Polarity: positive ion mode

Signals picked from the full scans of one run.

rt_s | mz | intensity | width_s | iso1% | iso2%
1076 | 185.928 | 1.3e1 | 3 | - | -
1076 | 195.994 | 1.3e1 | 4 | - | -
1077 | 110.520 | 4.3e1 | 11 | - | -
1077 | 117.939 | 3.1e1 | 4 | - | -
1077 | 124.958 | 1.5e1 | 7 | - | -
1077 | 512.818 | 4.4e1 | 5 | - | -
1077 | 260.877 | 3.6e1 | 6 | - | -
1077 | 377.794 | 9.1e0 | 3 | - | -
1078 | 136.463 | 1.6e1 | 4 | - | -
1078 | 140.995 | 1.5e1 | 4 | - | -
1078 | 112.519 | 7.1e0 | 3 | - | -
1078 | 727.574 | 5.1e0 | 5 | - | -
1078 | 144.985 | 3.6e1 | 10 | - | -
1078 | 157.997 | 2.2e1 | 5 | - | -
1078 | 127.456 | 1.8e1 | 7 | - | -
1079 | 112.959 | 4.3e1 | 9 | - | -
1079 | 126.961 | 2.9e1 | 5 | - | -
1079 | 127.968 | 1.5e1 | 5 | - | -
1080 | 110.971 | 1.2e1 | 5 | - | -
1080 | 130.009 | 1.2e1 | 6 | - | -
1081 | 270.889 | 3.7e1 | 4 | - | -
1081 | 412.759 | 1.2e1 | 6 | - | -
1081 | 117.935 | 2.4e1 | 4 | - | -
1081 | 206.441 | 1.3e1 | 3 | - | -
1082 | 112.959 | 4.2e1 | 9 | - | -
1082 | 110.523 | 3.3e1 | 6 | - | -
1082 | 242.889 | 1.7e1 | 3 | - | -
1082 | 109.022 | 1.6e1 | 11 | - | -
1082 | 507.716 | 1.1e1 | 4 | - | -
1082 | 145.931 | 2.6e1 | 5 | - | -
1082 | 305.893 | 2.6e1 | 3 | - | -
1082 | 131.971 | 2.1e1 | 12 | - | -
1082 | 409.785 | 1.6e1 | 5 | - | -
1082 | 108.966 | 1.1e1 | 4 | - | -
1082 | 511.741 | 8.1e0 | 4 | - | -
1083 | 200.996 | 1.4e1 | 4 | - | -
1083 | 184.986 | 2.9e1 | 4 | - | -
1083 | 217.862 | 1.7e1 | 6 | - | -
1083 | 598.644 | 1.3e1 | 8 | - | -
1083 | 417.818 | 8.1e0 | 4 | - | -
